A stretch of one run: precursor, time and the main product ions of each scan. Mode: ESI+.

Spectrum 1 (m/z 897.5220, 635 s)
305.213 = 61% | 306.217 = 34% | 331.224 = 14% | 513.332 = 34% | 514.341 = 19% | 557.353 = 25% | 558.355 = 16% | 894.604 = 32% | 895.567 = 39% | 897.517 = 100%

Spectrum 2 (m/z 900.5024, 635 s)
305.210 = 100% | 306.216 = 30% | 331.230 = 16% | 349.237 = 27% | 513.337 = 55% | 587.472 = 18% | 897.526 = 84% | 898.020 = 83% | 898.526 = 49% | 900.502 = 96%

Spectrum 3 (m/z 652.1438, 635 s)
337.065 = 100% | 338.066 = 20%

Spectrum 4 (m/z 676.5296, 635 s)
283.229 = 36% | 284.233 = 8% | 337.064 = 39% | 338.066 = 6% | 365.092 = 100% | 366.094 = 8%

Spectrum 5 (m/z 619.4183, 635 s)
118.962 = 10% | 135.104 = 9% | 145.081 = 10% | 188.090 = 8% | 211.066 = 12% | 311.257 = 16% | 617.314 = 15% | 617.357 = 26% | 617.396 = 23% | 619.417 = 100%

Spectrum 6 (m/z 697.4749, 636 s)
213.135 = 5% | 255.201 = 5% | 329.227 = 5% | 383.175 = 5% | 388.208 = 5% | 409.735 = 5% | 629.373 = 5% | 695.450 = 9% | 695.526 = 7% | 697.476 = 100%

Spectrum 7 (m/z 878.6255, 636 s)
309.240 = 100% | 310.244 = 31% | 311.257 = 9% | 874.001 = 13% | 874.497 = 80% | 875.005 = 71% | 875.511 = 23% | 876.010 = 10% | 876.496 = 9% | 878.629 = 35%

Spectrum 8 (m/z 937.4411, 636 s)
133.070 = 3% | 305.212 = 5% | 306.213 = 4% | 307.229 = 5% | 309.241 = 3% | 394.977 = 4% | 412.982 = 8% | 513.328 = 3% | 935.422 = 12% | 937.440 = 100%

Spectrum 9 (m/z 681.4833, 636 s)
199.147 = 8% | 243.070 = 4% | 337.066 = 52% | 338.066 = 12% | 365.092 = 100% | 366.096 = 28% | 678.450 = 4% | 679.426 = 4% | 679.462 = 6% | 681.483 = 35%

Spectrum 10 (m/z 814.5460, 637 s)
284.232 = 20% | 291.182 = 20% | 337.067 = 22% | 505.282 = 22% | 634.499 = 100% | 635.509 = 30% | 652.511 = 44% | 811.512 = 32% | 812.526 = 42% | 814.546 = 60%

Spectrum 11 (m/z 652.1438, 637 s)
337.064 = 100% | 338.067 = 19%

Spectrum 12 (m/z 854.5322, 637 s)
133.067 = 23% | 157.101 = 15% | 163.074 = 16% | 200.096 = 19% | 203.100 = 15% | 283.228 = 100% | 284.231 = 28% | 679.366 = 15% | 852.610 = 24% | 854.536 = 77%

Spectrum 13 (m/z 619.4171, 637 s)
89.053 = 8% | 118.958 = 11% | 125.080 = 13% | 191.116 = 9% | 193.102 = 12% | 335.178 = 9% | 617.312 = 25% | 617.379 = 27% | 617.412 = 25% | 619.415 = 100%

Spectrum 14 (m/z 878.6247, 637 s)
177.092 = 7% | 309.242 = 100% | 310.244 = 20% | 557.358 = 5% | 873.993 = 19% | 874.500 = 50% | 875.001 = 45% | 875.497 = 13% | 876.507 = 7% | 878.630 = 17%

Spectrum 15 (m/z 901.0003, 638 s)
305.208 = 100% | 306.213 = 33% | 513.333 = 53% | 514.333 = 33% | 557.348 = 27% | 897.519 = 58% | 898.018 = 70% | 898.535 = 43% | 899.024 = 21% | 901.000 = 74%

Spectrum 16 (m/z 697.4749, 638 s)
135.104 = 6% | 137.119 = 6% | 161.111 = 6% | 233.045 = 7% | 309.240 = 9% | 383.173 = 9% | 629.336 = 6% | 629.377 = 7% | 695.455 = 18% | 697.474 = 100%

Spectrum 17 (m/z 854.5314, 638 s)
117.077 = 12% | 175.112 = 29% | 177.087 = 15% | 233.150 = 27% | 283.231 = 100% | 284.230 = 14% | 291.186 = 13% | 852.525 = 13% | 852.612 = 17% | 854.520 = 69%

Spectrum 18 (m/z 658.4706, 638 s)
264.233 = 13% | 282.244 = 26% | 311.257 = 32% | 345.200 = 100% | 346.199 = 34% | 401.176 = 13% | 619.362 = 9% | 655.417 = 16% | 656.453 = 11% | 658.465 = 19%

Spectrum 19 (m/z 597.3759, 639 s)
113.116 = 8% | 173.098 = 9% | 177.147 = 8% | 264.237 = 30% | 265.245 = 10% | 317.170 = 68% | 318.181 = 16% | 594.438 = 14% | 595.400 = 9% | 597.378 = 100%

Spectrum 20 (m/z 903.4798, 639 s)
305.208 = 27% | 513.328 = 24% | 557.362 = 12% | 899.994 = 60% | 900.497 = 100% | 900.620 = 12% | 900.997 = 36% | 901.510 = 17% | 901.588 = 12% | 903.474 = 30%

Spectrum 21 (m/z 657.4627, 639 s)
282.242 = 15% | 309.242 = 26% | 311.258 = 19% | 345.197 = 100% | 346.199 = 25% | 654.407 = 14% | 654.451 = 28% | 655.423 = 21% | 655.454 = 27% | 657.467 = 51%

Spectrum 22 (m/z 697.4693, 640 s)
117.080 = 12% | 280.212 = 10% | 311.200 = 11% | 387.200 = 30% | 411.239 = 13% | 413.252 = 10% | 629.347 = 17% | 694.457 = 14% | 695.475 = 43% | 697.470 = 100%

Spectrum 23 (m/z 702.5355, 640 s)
109.085 = 7% | 147.101 = 8% | 209.125 = 7% | 309.241 = 100% | 310.246 = 23% | 311.256 = 33% | 365.092 = 23% | 699.467 = 15% | 700.414 = 7% | 700.484 = 10%

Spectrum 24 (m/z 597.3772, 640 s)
95.075 = 5% | 135.101 = 5% | 149.114 = 5% | 211.107 = 6% | 265.245 = 5% | 317.169 = 66% | 318.173 = 12% | 319.164 = 5% | 595.389 = 4% | 597.378 = 100%

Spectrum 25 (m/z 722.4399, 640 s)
117.077 = 52% | 175.111 = 33% | 186.100 = 27% | 233.146 = 43% | 283.228 = 100% | 447.236 = 24% | 505.270 = 23% | 621.344 = 19% | 679.381 = 22% | 720.545 = 62%

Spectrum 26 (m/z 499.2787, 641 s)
109.055 = 4% | 137.077 = 5% | 161.042 = 7% | 232.110 = 5% | 243.230 = 5% | 244.098 = 5% | 253.130 = 5% | 377.259 = 4% | 496.339 = 7% | 499.281 = 100%

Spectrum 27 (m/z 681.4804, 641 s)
199.144 = 7% | 337.065 = 39% | 338.067 = 7% | 365.091 = 100% | 366.095 = 21% | 367.100 = 5% | 679.460 = 5% | 681.478 = 33%

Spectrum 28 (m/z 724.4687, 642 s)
117.084 = 81% | 157.114 = 50% | 175.122 = 91% | 215.132 = 53% | 233.160 = 65% | 283.244 = 100% | 447.263 = 78% | 563.344 = 52% | 621.381 = 52% | 679.419 = 49%

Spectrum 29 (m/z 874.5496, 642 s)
117.083 = 30% | 215.132 = 49% | 233.160 = 65% | 505.313 = 42% | 737.464 = 44% | 871.070 = 90% | 871.571 = 62% | 872.067 = 63% | 872.583 = 40% | 874.556 = 100%

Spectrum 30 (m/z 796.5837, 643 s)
149.086 = 10% | 309.259 = 17% | 310.262 = 8% | 311.281 = 7% | 312.277 = 9% | 793.560 = 16% | 794.504 = 11% | 794.548 = 15% | 794.603 = 7% | 796.584 = 100%

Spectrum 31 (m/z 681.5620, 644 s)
199.166 = 7% | 284.267 = 6% | 337.103 = 50% | 338.110 = 11% | 365.134 = 100% | 366.138 = 28% | 679.534 = 4% | 681.566 = 45%

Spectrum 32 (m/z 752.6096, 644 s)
184.070 = 8% | 311.293 = 11% | 312.305 = 7% | 465.333 = 11% | 466.334 = 11% | 471.302 = 7% | 473.322 = 9% | 749.524 = 7% | 749.606 = 9% | 752.609 = 100%

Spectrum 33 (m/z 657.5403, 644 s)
309.277 = 32% | 311.295 = 34% | 345.239 = 100% | 346.242 = 16% | 411.358 = 44% | 654.471 = 16% | 654.533 = 45% | 655.493 = 19% | 655.554 = 18% | 657.546 = 61%

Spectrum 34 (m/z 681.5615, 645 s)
283.260 = 5% | 337.101 = 48% | 338.108 = 8% | 365.134 = 100% | 366.140 = 24% | 367.142 = 7% | 679.511 = 4% | 679.549 = 6% | 681.566 = 53%

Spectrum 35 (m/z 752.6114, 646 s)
133.084 = 7% | 184.076 = 18% | 309.277 = 9% | 310.281 = 8% | 311.292 = 15% | 337.102 = 8% | 683.474 = 7% | 749.526 = 12% | 750.625 = 6% | 752.611 = 100%

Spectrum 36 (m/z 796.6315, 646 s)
293.141 = 16% | 309.279 = 49% | 310.277 = 27% | 311.281 = 12% | 513.390 = 11% | 557.413 = 13% | 793.594 = 55% | 793.684 = 11% | 794.608 = 37% | 796.631 = 100%

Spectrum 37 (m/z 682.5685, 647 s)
337.102 = 36% | 338.108 = 16% | 365.136 = 100% | 366.141 = 46% | 367.142 = 6% | 679.558 = 4% | 680.558 = 6% | 682.564 = 51%

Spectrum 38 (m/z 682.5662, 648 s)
337.104 = 49% | 338.108 = 16% | 365.135 = 100% | 366.139 = 35% | 367.140 = 6% | 679.475 = 4% | 679.536 = 7% | 679.564 = 6% | 682.564 = 54%

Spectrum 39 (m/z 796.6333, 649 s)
309.277 = 29% | 310.281 = 8% | 311.291 = 10% | 365.133 = 13% | 515.368 = 10% | 557.407 = 10% | 793.594 = 18% | 794.585 = 15% | 794.651 = 10% | 796.631 = 100%

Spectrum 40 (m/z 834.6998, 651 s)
177.110 = 5% | 309.278 = 100% | 310.280 = 19% | 311.284 = 6% | 441.356 = 6% | 764.562 = 53% | 765.571 = 28% | 766.568 = 12% | 832.663 = 4% | 834.696 = 29%

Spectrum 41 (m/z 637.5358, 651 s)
109.067 = 7% | 173.130 = 7% | 199.172 = 6% | 288.140 = 6% | 325.200 = 17% | 337.109 = 12% | 343.226 = 7% | 635.505 = 14% | 635.868 = 6% | 637.534 = 100%

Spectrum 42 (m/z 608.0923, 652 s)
175.131 = 62% | 186.121 = 29% | 215.145 = 30% | 233.173 = 61% | 389.250 = 100% | 429.281 = 38% | 447.290 = 63% | 496.324 = 28% | 505.335 = 96% | 563.371 = 72%

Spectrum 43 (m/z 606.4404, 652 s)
117.092 = 45% | 157.122 = 35% | 175.130 = 60% | 233.174 = 36% | 389.250 = 68% | 409.267 = 42% | 447.292 = 100% | 505.337 = 74% | 563.375 = 53% | 603.458 = 57%

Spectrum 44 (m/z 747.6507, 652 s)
309.278 = 100% | 310.279 = 18% | 311.289 = 8%

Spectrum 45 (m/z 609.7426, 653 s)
117.094 = 23% | 175.132 = 19% | 186.122 = 35% | 331.209 = 20% | 389.250 = 20% | 447.291 = 34% | 505.338 = 42% | 563.378 = 28% | 607.475 = 36% | 609.745 = 100%

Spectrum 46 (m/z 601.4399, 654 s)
117.093 = 13% | 317.169 = 66% | 318.173 = 22% | 319.187 = 22% | 319.223 = 16% | 365.140 = 31% | 411.360 = 100% | 412.368 = 18% | 599.457 = 11% | 601.438 = 44%

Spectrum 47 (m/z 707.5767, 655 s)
309.275 = 7% | 310.276 = 5% | 311.293 = 9% | 312.293 = 5% | 365.133 = 100% | 366.140 = 12% | 705.563 = 5% | 707.576 = 82%

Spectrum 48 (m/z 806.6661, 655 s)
184.071 = 38% | 283.262 = 100% | 284.269 = 9% | 307.261 = 99% | 308.266 = 12% | 309.276 = 16% | 323.257 = 26% | 803.523 = 9% | 803.575 = 13% | 806.676 = 13%

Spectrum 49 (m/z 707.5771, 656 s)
309.278 = 5% | 310.279 = 6% | 311.292 = 18% | 365.135 = 100% | 366.136 = 23% | 367.136 = 5% | 707.577 = 96%

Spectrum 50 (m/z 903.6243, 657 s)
175.131 = 37% | 186.124 = 36% | 215.145 = 37% | 244.164 = 40% | 621.414 = 32% | 900.139 = 98% | 900.643 = 98% | 901.143 = 67% | 901.637 = 35% | 903.625 = 100%

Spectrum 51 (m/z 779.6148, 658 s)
149.094 = 7% | 249.108 = 5% | 251.161 = 6% | 283.253 = 5% | 307.266 = 11% | 310.278 = 11% | 355.260 = 5% | 776.583 = 16% | 777.596 = 22% | 779.614 = 100%

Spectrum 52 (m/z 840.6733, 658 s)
177.114 = 7% | 227.200 = 100% | 293.141 = 7% | 309.278 = 7% | 310.284 = 7% | 365.128 = 7% | 526.362 = 9% | 837.593 = 8% | 838.644 = 12% | 840.673 = 41%

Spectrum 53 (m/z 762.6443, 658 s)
133.083 = 4% | 283.261 = 100% | 284.266 = 11% | 307.262 = 22% | 323.257 = 4%

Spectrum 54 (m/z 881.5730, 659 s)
305.247 = 63% | 513.385 = 37% | 557.418 = 26% | 878.091 = 87% | 878.591 = 100% | 878.739 = 38% | 879.095 = 85% | 879.602 = 39% | 879.656 = 25% | 881.575 = 85%

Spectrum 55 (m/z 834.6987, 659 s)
177.112 = 10% | 309.278 = 100% | 310.283 = 26% | 311.288 = 9% | 764.564 = 70% | 765.568 = 47% | 766.554 = 12% | 767.563 = 8% | 831.618 = 12% | 834.701 = 25%

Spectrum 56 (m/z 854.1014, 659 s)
305.246 = 100% | 306.246 = 45% | 307.262 = 69% | 365.131 = 63% | 509.394 = 30% | 513.389 = 59% | 557.424 = 29% | 850.688 = 84% | 851.689 = 91% | 854.096 = 61%

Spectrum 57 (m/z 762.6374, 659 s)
283.263 = 100% | 284.264 = 16% | 307.263 = 30% | 308.267 = 9% | 323.257 = 5%

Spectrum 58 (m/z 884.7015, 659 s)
133.085 = 11% | 227.200 = 100% | 228.202 = 13% | 305.243 = 13% | 880.567 = 18% | 881.071 = 68% | 881.572 = 27% | 882.075 = 21% | 882.592 = 11% | 884.706 = 21%

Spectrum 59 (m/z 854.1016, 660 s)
305.245 = 100% | 307.266 = 16% | 308.263 = 16% | 365.135 = 37% | 513.392 = 38% | 514.396 = 16% | 850.705 = 27% | 851.636 = 20% | 851.710 = 34% | 854.109 = 74%

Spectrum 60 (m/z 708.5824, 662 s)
157.105 = 5% | 227.203 = 12% | 228.210 = 4% | 311.294 = 10% | 312.292 = 4% | 365.136 = 100% | 366.139 = 28% | 708.583 = 58%

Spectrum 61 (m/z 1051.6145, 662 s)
425.033 = 5% | 453.052 = 8% | 472.037 = 5% | 509.089 = 9% | 696.357 = 6% | 880.560 = 6% | 956.560 = 7% | 1047.791 = 6% | 1049.610 = 29% | 1051.616 = 100%

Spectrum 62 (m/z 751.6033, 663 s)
227.199 = 28% | 309.278 = 10% | 310.283 = 7% | 311.279 = 2% | 435.370 = 2% | 748.513 = 6% | 748.583 = 4% | 749.514 = 2% | 749.573 = 2% | 751.604 = 100%

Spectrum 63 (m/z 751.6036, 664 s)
227.200 = 30% | 228.204 = 8% | 271.255 = 3% | 309.279 = 10% | 310.278 = 10% | 311.288 = 8% | 748.566 = 7% | 749.545 = 4% | 749.586 = 6% | 751.604 = 100%

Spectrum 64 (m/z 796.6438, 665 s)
131.067 = 5% | 199.149 = 6% | 227.199 = 100% | 228.197 = 5% | 283.262 = 5% | 309.273 = 10% | 793.591 = 12% | 794.600 = 11% | 794.656 = 5% | 796.645 = 48%

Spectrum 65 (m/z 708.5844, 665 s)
227.200 = 44% | 311.299 = 8% | 312.289 = 5% | 365.135 = 100% | 366.138 = 25% | 367.140 = 5% | 708.580 = 72%

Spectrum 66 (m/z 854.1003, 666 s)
177.114 = 11% | 293.140 = 19% | 305.247 = 100% | 306.250 = 25% | 513.389 = 55% | 514.398 = 23% | 557.420 = 23% | 558.426 = 12% | 850.694 = 14% | 854.106 = 95%

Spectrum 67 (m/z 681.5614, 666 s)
283.260 = 4% | 284.265 = 6% | 337.103 = 42% | 338.104 = 8% | 365.134 = 100% | 366.138 = 19% | 367.140 = 7% | 679.548 = 23% | 681.562 = 87%

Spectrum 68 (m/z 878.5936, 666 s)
305.247 = 64% | 306.248 = 26% | 384.760 = 13% | 513.393 = 59% | 514.396 = 32% | 557.418 = 33% | 875.618 = 60% | 876.119 = 78% | 876.617 = 55% | 878.597 = 100%

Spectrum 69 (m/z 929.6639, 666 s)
117.091 = 75% | 157.121 = 40% | 175.134 = 84% | 186.123 = 55% | 273.186 = 38% | 447.294 = 45% | 926.678 = 50% | 927.180 = 41% | 928.159 = 44% | 929.676 = 100%

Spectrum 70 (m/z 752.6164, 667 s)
177.113 = 7% | 227.199 = 100% | 228.203 = 8% | 310.285 = 6% | 750.564 = 5% | 750.607 = 6% | 752.613 = 75%

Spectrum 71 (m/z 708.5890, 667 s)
227.200 = 45% | 228.203 = 10% | 311.292 = 11% | 365.134 = 100% | 366.137 = 26% | 367.140 = 4% | 706.633 = 4% | 708.582 = 54%

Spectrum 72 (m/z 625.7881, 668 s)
117.090 = 48% | 157.124 = 36% | 175.134 = 36% | 211.094 = 25% | 233.174 = 41% | 447.290 = 40% | 506.336 = 24% | 563.379 = 38% | 623.466 = 100% | 623.526 = 32%

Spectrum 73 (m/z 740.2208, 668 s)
117.090 = 49% | 157.121 = 43% | 175.132 = 100% | 233.177 = 34% | 291.218 = 21% | 389.249 = 24% | 447.295 = 22% | 621.413 = 24% | 679.463 = 20% | 737.500 = 20%

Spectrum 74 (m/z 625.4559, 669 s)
117.092 = 49% | 157.120 = 30% | 175.133 = 73% | 233.174 = 56% | 389.254 = 49% | 447.293 = 62% | 505.336 = 34% | 563.375 = 48% | 621.420 = 41% | 623.469 = 100%

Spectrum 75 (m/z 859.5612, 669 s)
305.246 = 79% | 306.251 = 16% | 513.395 = 32% | 547.342 = 14% | 856.077 = 83% | 856.580 = 78% | 857.078 = 100% | 857.599 = 33% | 857.669 = 18% | 859.555 = 51%

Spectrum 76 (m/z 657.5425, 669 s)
277.175 = 7% | 309.278 = 100% | 310.282 = 20% | 311.298 = 25% | 345.240 = 93% | 346.237 = 20% | 373.233 = 7% | 375.245 = 9% | 655.505 = 17% | 657.542 = 50%

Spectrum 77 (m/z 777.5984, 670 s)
184.073 = 7% | 283.260 = 22% | 284.259 = 6% | 309.274 = 6% | 383.363 = 8% | 481.369 = 7% | 645.461 = 8% | 774.581 = 8% | 775.577 = 18% | 777.599 = 100%

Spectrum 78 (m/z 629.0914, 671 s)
117.091 = 19% | 233.173 = 17% | 283.263 = 100% | 307.261 = 27% | 389.255 = 17% | 409.265 = 19% | 447.299 = 29% | 505.335 = 25% | 627.485 = 17% | 629.090 = 30%

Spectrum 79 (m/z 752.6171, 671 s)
227.200 = 100% | 228.202 = 13% | 309.280 = 4% | 311.294 = 8% | 749.560 = 6% | 750.579 = 5% | 752.612 = 58%

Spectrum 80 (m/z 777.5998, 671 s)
227.201 = 8% | 255.228 = 8% | 283.263 = 16% | 284.264 = 9% | 443.346 = 5% | 481.359 = 15% | 759.563 = 4% | 773.566 = 10% | 775.591 = 13% | 777.599 = 100%

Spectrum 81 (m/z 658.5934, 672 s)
225.075 = 9% | 264.270 = 7% | 309.247 = 7% | 309.279 = 100% | 310.282 = 25% | 311.295 = 31% | 345.235 = 57% | 346.242 = 9% | 655.490 = 13% | 656.498 = 8%

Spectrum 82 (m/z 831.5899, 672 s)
195.135 = 18% | 249.110 = 17% | 261.225 = 18% | 305.249 = 47% | 309.278 = 15% | 365.136 = 72% | 493.383 = 100% | 494.383 = 19% | 513.394 = 51% | 668.579 = 15%

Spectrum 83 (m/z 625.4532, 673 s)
117.090 = 49% | 157.120 = 47% | 175.131 = 49% | 233.174 = 75% | 389.250 = 94% | 447.289 = 100% | 505.339 = 59% | 563.375 = 66% | 621.415 = 67% | 623.521 = 45%

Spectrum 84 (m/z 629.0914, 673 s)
117.090 = 23% | 233.174 = 35% | 283.260 = 100% | 389.250 = 28% | 447.295 = 42% | 467.306 = 27% | 505.331 = 29% | 563.371 = 27% | 621.416 = 28% | 629.093 = 82%

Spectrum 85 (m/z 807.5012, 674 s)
283.267 = 5% | 337.104 = 34% | 338.106 = 7% | 381.260 = 6% | 493.386 = 100% | 494.388 = 34%

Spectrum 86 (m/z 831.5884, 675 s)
293.134 = 17% | 305.246 = 79% | 365.134 = 54% | 493.383 = 100% | 494.390 = 13% | 513.391 = 48% | 514.392 = 20% | 557.414 = 18% | 668.575 = 14% | 831.593 = 52%

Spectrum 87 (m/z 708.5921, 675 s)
227.200 = 99% | 228.205 = 12% | 262.253 = 5% | 311.291 = 6% | 365.135 = 100% | 366.135 = 17% | 367.141 = 4% | 708.582 = 80%

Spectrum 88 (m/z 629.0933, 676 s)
186.122 = 18% | 233.175 = 22% | 283.261 = 100% | 389.250 = 34% | 409.269 = 17% | 447.291 = 36% | 505.334 = 21% | 563.373 = 27% | 621.419 = 28% | 629.092 = 92%

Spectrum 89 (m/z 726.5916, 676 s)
262.252 = 57% | 280.260 = 15% | 281.268 = 6% | 284.264 = 8% | 528.543 = 6% | 546.529 = 8% | 672.122 = 6% | 723.567 = 61% | 724.561 = 15% | 726.591 = 100%

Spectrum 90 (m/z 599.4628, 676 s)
148.096 = 9% | 237.118 = 9% | 303.189 = 9% | 317.210 = 52% | 318.214 = 11% | 343.218 = 26% | 344.231 = 9% | 365.137 = 18% | 597.475 = 10% | 599.463 = 100%

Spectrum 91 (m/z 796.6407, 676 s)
117.091 = 9% | 227.200 = 100% | 228.204 = 15% | 229.208 = 4% | 310.280 = 6% | 793.550 = 5% | 793.588 = 7% | 793.632 = 5% | 794.593 = 7% | 796.646 = 37%

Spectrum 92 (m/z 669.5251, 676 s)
309.276 = 7% | 311.294 = 7% | 323.260 = 8% | 325.198 = 10% | 365.137 = 16% | 366.137 = 6% | 599.465 = 9% | 666.576 = 6% | 667.515 = 7% | 669.525 = 100%

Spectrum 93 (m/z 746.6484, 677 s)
309.278 = 100% | 310.279 = 19% | 311.291 = 16% | 389.246 = 6% | 447.292 = 10% | 467.309 = 11% | 496.326 = 12% | 679.460 = 7% | 744.838 = 37% | 746.642 = 8%

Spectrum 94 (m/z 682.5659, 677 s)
284.269 = 6% | 337.104 = 43% | 338.108 = 15% | 365.135 = 76% | 366.137 = 46% | 367.137 = 4% | 401.226 = 4% | 679.547 = 31% | 680.549 = 22% | 682.565 = 100%

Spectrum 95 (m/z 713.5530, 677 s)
167.104 = 4% | 227.199 = 20% | 228.204 = 13% | 229.214 = 5% | 306.283 = 4% | 323.254 = 11% | 709.590 = 10% | 710.593 = 9% | 711.567 = 7% | 713.552 = 100%

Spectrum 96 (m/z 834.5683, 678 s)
305.246 = 100% | 306.249 = 34% | 493.383 = 23% | 513.391 = 48% | 514.397 = 25% | 557.415 = 26% | 831.582 = 29% | 832.090 = 67% | 832.598 = 22% | 834.571 = 65%

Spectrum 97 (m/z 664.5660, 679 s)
227.200 = 100% | 228.204 = 14% | 311.291 = 6% | 312.302 = 4% | 365.137 = 9%

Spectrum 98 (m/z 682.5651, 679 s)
284.269 = 4% | 337.104 = 39% | 338.107 = 12% | 365.134 = 90% | 366.137 = 35% | 367.140 = 4% | 679.544 = 28% | 680.548 = 21% | 682.566 = 100%

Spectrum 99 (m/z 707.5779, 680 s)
227.200 = 80% | 228.204 = 12% | 309.280 = 10% | 310.279 = 11% | 311.292 = 9% | 365.133 = 55% | 366.139 = 11% | 707.578 = 100%

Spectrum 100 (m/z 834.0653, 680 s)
305.246 = 100% | 306.252 = 21% | 493.382 = 17% | 513.393 = 69% | 514.397 = 26% | 557.419 = 31% | 831.592 = 75% | 831.679 = 21% | 832.091 = 58% | 834.069 = 87%

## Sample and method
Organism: Homo sapiens
Mass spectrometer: maXis
Study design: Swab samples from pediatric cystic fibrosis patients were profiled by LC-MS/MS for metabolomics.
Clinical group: pediatric cystic fibrosis
Method: maXis LC-MS/MS
Project: Pediatric CF samples
Tags: Cystic fibrosis, pediatric
MassIVE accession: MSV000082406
